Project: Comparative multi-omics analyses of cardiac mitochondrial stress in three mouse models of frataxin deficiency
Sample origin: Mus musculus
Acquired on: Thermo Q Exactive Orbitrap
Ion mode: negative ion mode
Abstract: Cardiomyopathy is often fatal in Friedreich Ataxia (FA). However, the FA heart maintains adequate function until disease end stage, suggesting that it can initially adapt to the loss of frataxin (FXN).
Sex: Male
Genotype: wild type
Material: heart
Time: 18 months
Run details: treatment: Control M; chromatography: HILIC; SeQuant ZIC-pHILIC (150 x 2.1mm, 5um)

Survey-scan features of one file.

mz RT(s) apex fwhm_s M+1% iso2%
485.101 752 6.5e4 14 - -
100.012 752 5.9e4 16 - -
643.958 752 5.2e4 7 - -
421.005 752 4.4e4 11 - -
256.236 752 2.9e4 66 - -
117.026 754 1.5e5 10 14 39
402.994 754 1.1e5 6 - -
166.051 754 6.9e4 428 - -
542.993 754 5.0e4 10 - -
196.061 754 4.1e4 60 - -
154.025 754 4.0e4 16 - -
173.118 754 3.5e4 25 - -
183.066 754 3.1e4 19 - -
298.069 755 1.3e5 10 - -
237.988 755 7.8e4 12 - -
141.019 755 6.0e4 21 - -
301.080 755 4.0e4 10 - -
245.006 755 3.7e4 19 - -
139.999 755 2.9e4 33 - -
116.712 755 2.9e4 11 - -
399.046 755 2.7e4 9 - -
213.186 755 2.4e4 11 - -
189.051 756 9.5e4 10 - -
444.032 756 8.6e4 34 - -
236.978 756 8.4e4 16 - -
154.014 756 7.9e4 356 - -
236.957 756 5.6e4 12 - -
353.052 756 4.2e4 15 - -
150.001 756 4.1e4 34 - -
197.056 756 2.9e4 41 - -
199.022 756 2.9e4 12 - -
203.103 757 1.3e5 14 - -
782.806 757 8.8e4 12 - -
254.959 757 5.0e4 48 - -
202.072 757 4.1e4 81 - -
194.046 757 4.1e4 41 - -
125.044 757 3.7e4 41 - -
436.827 757 3.4e4 16 - -
154.975 757 2.9e4 10 - -
235.046 757 1.3e4 10 - -
684.830 759 1.4e5 12 - -
322.044 759 1.3e5 15 - -
87.020 759 9.9e4 427 - -
117.027 759 8.1e4 11 - -
398.886 759 7.3e4 16 - -
420.021 759 7.3e4 14 - -
139.003 759 5.6e4 10 - -
140.976 759 5.0e4 11 - -
392.904 759 4.8e4 14 - -
880.782 759 4.5e4 11 - -
371.015 759 3.9e4 12 - -
221.984 759 2.9e4 9 - -
106.041 759 1.5e4 13 - -
73.233 759 1.5e4 11 - -
112.040 760 1.5e5 422 - -
194.875 760 7.6e4 15 - -
191.056 760 6.9e4 415 - -
273.038 760 6.6e4 12 - -
176.929 760 5.8e4 12 - -
164.072 760 5.6e4 147 - -
624.800 760 4.1e4 29 - -
840.307 760 3.7e4 7 - -
121.039 760 2.5e4 154 - -
117.055 761 1.4e5 14 - -
195.020 761 5.1e4 16 - -
496.862 761 4.0e4 20 - -
142.975 761 3.8e4 16 - -
126.056 761 3.1e4 10 - -
114.030 761 3.1e4 37 - -
334.879 762 1.6e5 29 - -
514.824 762 4.9e4 8 - -
513.822 762 4.8e4 15 - -
415.845 762 3.9e4 13 - -
804.788 762 3.9e4 18 - -
180.041 762 3.0e4 9 - -
190.018 762 2.3e4 15 - -
176.046 762 2.2e4 34 - -
149.061 764 6.8e4 362 - -
534.803 764 6.2e4 10 - -
526.823 764 4.4e4 29 - -
159.965 764 3.4e4 27 - -
632.781 764 2.7e4 14 - -
165.055 764 2.4e4 90 - -
143.054 764 2.1e4 43 - -
153.055 764 1.9e4 5 - -
261.038 765 5.3e4 15 - -
198.959 765 3.9e4 31 - -
338.988 765 3.7e4 18 - -
76.012 765 2.9e4 363 - -
478.921 765 2.7e4 13 - -
238.981 765 2.7e4 33 - -
182.009 765 2.4e4 220 - -
171.030 765 2.2e4 29 - -
213.186 765 2.1e4 32 - -
160.061 765 2.1e4 61 - -
183.066 765 2.0e4 13 - -
608.836 766 9.0e4 27 - -
168.030 766 5.8e4 293 - -
359.015 766 3.9e4 14 - -
145.087 766 3.7e4 150 - -
902.763 766 2.7e4 6 - -
128.031 766 2.5e4 14 - -
414.886 766 2.3e4 18 - -
137.940 767 7.2e4 27 - -
706.812 767 4.8e4 18 - -
404.053 767 2.9e4 26 - -
122.976 767 2.5e4 23 - -
164.957 767 2.2e4 31 - -
205.035 767 1.8e4 15 - -
296.895 767 1.6e4 12 - -
240.970 767 1.6e4 22 - -
133.040 769 3.1e4 32 - -
552.953 769 2.5e4 11 - -
197.057 769 2.3e4 28 - -
157.025 769 1.9e4 81 - -
163.061 769 1.8e4 8 - -
177.055 769 1.6e4 11 - -
454.976 770 9.3e4 18 - -
630.818 770 5.8e4 28 - -
289.115 770 4.0e4 9 - -
159.102 770 3.2e4 294 - -
135.056 770 2.2e4 22 - -
190.966 770 1.8e4 18 - -
148.044 770 1.7e4 28 - -
476.958 771 4.5e4 13 - -
89.027 771 3.3e4 36 - -
728.794 771 3.1e4 26 - -
241.217 771 2.2e4 27 - -
260.125 771 2.1e4 6 - -
414.858 772 5.2e4 29 - -
116.983 772 5.0e4 21 - -
194.900 772 4.6e4 24 - -
96.960 772 3.7e4 24 - -
144.992 772 2.0e4 46 - -
378.981 772 2.0e4 14 - -
307.080 772 2.0e4 6 - -
204.999 772 1.9e4 15 - -
253.093 772 1.9e4 24 - -
574.935 774 4.2e4 15 - -
177.048 774 2.5e4 19 - -
155.010 774 2.4e4 21 - -
222.028 774 1.8e4 8 - -
160.025 774 1.7e4 15 - -
119.039 774 1.7e4 8 - -
197.895 775 1.0e5 21 - -
178.884 775 5.7e4 23 - -
137.986 775 5.5e4 23 - -
104.043 775 2.0e4 33 - -
154.975 775 1.6e4 10 - -
231.006 775 1.3e4 10 - -
629.134 776 5.6e4 14 - -
412.869 776 5.2e4 39 - -
170.997 776 3.9e4 24 - -
198.893 776 3.6e4 19 - -
150.001 776 3.4e4 8 - -
428.845 776 2.7e4 28 - -
304.991 776 2.7e4 17 - -
296.008 776 2.4e4 18 - -
163.051 776 2.1e4 26 - -
243.062 776 2.1e4 32 - -
191.010 776 2.0e4 5 - -
400.973 776 2.0e4 6 - -
164.994 776 1.8e4 19 - -
289.033 778 8.3e4 14 - -
387.010 778 4.6e4 14 - -
102.028 778 4.5e4 298 - -
330.870 778 3.4e4 21 - -
646.784 778 2.3e4 15 - -
148.015 778 2.1e4 33 - -
200.056 778 1.7e4 13 - -
98.967 779 4.0e4 28 - -
100.961 779 3.0e4 32 - -
534.818 779 2.6e4 19 - -
144.038 779 2.2e4 38 - -
121.004 779 2.1e4 12 - -
130.014 779 1.9e4 10 - -
548.806 779 1.9e4 14 - -
314.019 780 8.7e4 15 - -
250.002 780 4.3e4 14 - -
240.018 780 4.0e4 12 - -
136.891 780 2.4e4 14 - -
119.039 780 1.7e4 8 - -
254.913 782 1.0e5 14 - -
336.887 782 9.2e4 22 - -
210.008 782 8.9e4 9 - -
532.842 782 8.7e4 29 - -
298.931 782 3.6e4 21 - -
177.048 782 2.4e4 5 - -
456.846 782 1.9e4 14 - -
276.937 782 1.8e4 18 - -
750.774 782 1.7e4 14 - -
118.030 782 1.5e4 28 - -
205.071 782 1.5e4 8 - -
206.046 782 1.4e4 6 - -
198.918 783 7.5e4 39 - -
652.799 783 2.8e4 18 - -
154.928 783 2.7e4 29 - -
554.823 783 2.6e4 21 - -
119.030 783 1.8e4 18 - -
434.864 784 8.7e4 29 - -
425.080 784 3.5e4 13 - -
185.045 784 2.1e4 27 - -
156.001 784 1.7e4 9 - -
187.072 784 1.7e4 10 - -
198.077 785 1.5e4 27 - -
434.851 785 1.4e4 15 - -
154.087 788 5.5e4 367 - -
238.976 788 4.7e4 14 - -
133.027 788 4.1e4 14 - -
154.025 788 3.9e4 29 - -
144.045 788 2.5e4 31 - -
115.023 788 2.1e4 24 - -
201.136 788 2.0e4 20 - -
163.999 788 1.9e4 15 - -
144.981 788 1.7e4 35 - -
201.077 788 1.7e4 14 - -
137.043 788 1.6e4 9 - -
92.034 788 1.6e4 42 - -
133.225 789 3.9e4 6 - -
686.121 789 3.5e4 11 - -
192.030 789 2.8e4 292 - -
145.041 789 2.4e4 49 - -
187.014 789 1.7e4 5 - -
150.991 790 5.3e4 83 - -
342.557 790 3.9e4 9 - -
115.000 790 3.7e4 6 - -
115.008 790 2.9e4 15 - -
233.030 790 2.8e4 35 - -
129.970 790 2.0e4 35 - -
267.036 792 4.4e4 11 - -
125.900 792 4.0e4 9 - -
331.947 792 3.0e4 17 - -
171.041 792 2.1e4 64 - -
154.051 793 6.5e4 417 - -
138.031 793 4.4e4 8 - -
470.909 793 3.4e4 11 - -
173.118 793 2.6e4 288 - -
290.994 793 2.5e4 8 - -
72.009 793 2.5e4 77 - -
131.054 793 2.2e4 41 - -
199.097 793 2.1e4 43 - -
366.914 793 1.9e4 13 - -
132.975 794 1.3e5 5 - -
350.950 794 1.1e5 13 - -
290.981 794 1.1e5 11 - -
372.932 794 6.6e4 14 - -
352.926 794 5.3e4 10 - -
579.986 794 4.2e4 11 - -
408.976 794 2.6e4 6 - -
174.983 794 2.6e4 9 - -
677.962 794 2.2e4 9 - -
236.999 794 2.2e4 13 - -
472.884 794 2.1e4 6 - -
196.025 794 2.0e4 15 - -
152.071 794 1.9e4 283 - -
133.056 796 1.4e5 9 - -
363.054 796 1.1e5 17 - -
386.969 796 1.1e5 14 - -
115.006 796 8.4e4 6 - -
275.027 796 5.6e4 13 - -
133.025 796 4.6e4 18 - -
277.026 796 4.2e4 14 - -
215.017 796 4.1e4 14 - -
129.092 796 4.0e4 260 - -
161.006 796 3.8e4 13 - -
89.007 796 3.5e4 411 - -
230.982 796 3.2e4 14 - -
558.004 796 2.7e4 11 - -
254.949 796 2.7e4 11 - -
215.005 796 2.5e4 15 - -
154.996 796 2.5e4 13 - -
130.014 796 2.1e4 261 - -
162.077 796 2.1e4 185 - -
133.387 796 2.0e4 8 - -
284.267 796 1.9e4 74 - -
82.972 796 1.8e4 18 - -
460.027 797 1.2e5 15 - -
133.024 797 8.3e4 18 - -
132.805 797 5.2e4 18 - -
482.009 797 4.3e4 15 - -
133.225 797 3.9e4 11 - -
237.098 797 3.1e4 146 - -
132.642 797 2.9e4 13 - -
268.916 797 2.7e4 24 - -
615.085 797 2.1e4 22 - -
232.939 798 6.9e4 19 - -
148.040 798 3.4e4 292 - -
303.012 798 3.1e4 18 - -
128.030 798 2.8e4 9 - -
171.030 798 2.2e4 260 - -
153.067 798 2.1e4 287 - -
567.052 799 5.0e4 17 - -
175.025 799 4.0e4 31 - -
535.037 799 3.9e4 15 - -
221.066 799 3.7e4 75 - -
89.021 799 3.5e4 80 - -
121.041 799 3.4e4 285 - -
139.023 799 2.7e4 22 - -
144.038 799 2.4e4 256 - -
415.026 799 2.2e4 9 - -
174.019 799 1.7e4 26 - -
138.039 799 1.7e4 29 - -
168.991 801 1.6e5 22 - -
133.006 801 1.1e5 20 - -
393.044 801 7.8e4 12 - -
170.082 801 2.3e4 54 - -
266.967 801 2.2e4 22 - -
117.015 801 2.1e4 252 - -
364.055 801 2.1e4 10 - -
164.028 801 1.9e4 13 - -
685.006 802 3.9e4 15 - -
118.041 802 3.1e4 257 - -
384.033 802 2.9e4 15 - -
114.030 802 2.4e4 31 - -
118.005 802 1.8e4 53 - -
132.975 803 8.8e4 9 - -
185.082 803 5.0e4 418 - -
622.080 803 4.1e4 10 - -
349.022 803 3.9e4 24 - -
536.068 803 3.7e4 15 - -
200.056 803 2.0e4 162 - -
166.062 803 1.4e4 6 - -
454.976 804 4.3e4 17 - -
587.029 804 3.3e4 13 - -
89.045 804 2.1e4 97 - -
276.937 804 1.8e4 8 - -
135.056 804 1.6e4 64 - -
114.971 804 1.3e4 11 - -
519.052 806 9.1e4 12 - -
378.981 806 8.5e4 16 - -
155.035 806 4.2e4 353 - -
574.935 806 2.9e4 12 - -
312.095 806 2.3e4 288 - -
268.983 806 2.3e4 20 - -
498.940 806 2.1e4 16 - -
128.072 806 2.0e4 75 - -
106.041 806 1.9e4 51 - -
191.046 806 1.8e4 22 - -
182.997 807 8.1e4 14 - -
358.948 807 4.7e4 12 - -
149.988 807 2.2e4 184 - -
236.988 807 1.8e4 21 - -
180.041 807 1.6e4 19 - -
596.917 807 1.6e4 12 - -
476.958 808 6.8e4 18 - -
341.025 808 4.3e4 16 - -
244.985 808 1.5e4 35 - -
467.044 810 2.1e4 10 - -
137.043 810 1.6e4 19 - -
296.008 811 8.0e4 34 - -
177.048 811 2.4e4 20 - -
172.098 811 2.4e4 255 - -
274.872 811 2.2e4 16 - -
119.039 811 1.8e4 9 - -
96.973 811 1.7e4 14 - -
164.994 811 1.5e4 18 - -
109.008 811 1.3e4 16 - -
742.067 812 7.3e4 16 20 -
254.913 812 4.7e4 16 - -
89.027 812 3.0e4 21 - -
170.997 812 1.8e4 22 - -
180.017 812 1.3e4 22 - -
165.019 814 1.1e5 23 - -
174.947 815 5.3e4 26 - -
298.931 815 4.2e4 26 - -
148.015 815 2.5e4 150 - -
412.870 815 2.1e4 20 - -
193.050 815 1.5e4 17 - -
402.995 816 7.5e4 18 - -
207.010 816 4.4e4 17 - -
840.044 816 1.9e4 8 - -
276.936 816 1.7e4 9 - -
238.002 816 1.5e4 10 - -
282.958 816 1.5e4 14 - -
564.063 818 2.4e4 14 - -
238.981 818 2.4e4 63 - -
434.851 818 2.0e4 10 - -
415.036 818 1.8e4 9 - -
159.965 818 1.8e4 13 - -
299.006 818 1.8e4 18 - -
181.947 818 1.7e4 20 - -
136.015 818 1.4e4 25 - -
423.022 819 7.0e4 12 - -
150.001 819 3.7e4 49 - -
280.013 819 2.8e4 28 - -
306.940 820 6.4e4 16 - -
228.996 820 3.8e4 13 - -
112.989 820 3.3e4 10 - -
485.097 820 2.4e4 27 - -
587.979 820 2.2e4 32 - -
506.991 820 2.1e4 40 - -
119.039 820 1.7e4 8 - -
661.073 820 1.5e4 6 - -
104.043 821 2.2e4 248 - -
129.970 821 1.5e4 8 - -
338.066 823 1.4e5 21 - -
288.084 823 3.8e4 19 - -
326.973 823 3.6e4 16 - -
135.035 823 2.5e4 10 - -
164.957 823 2.1e4 28 - -
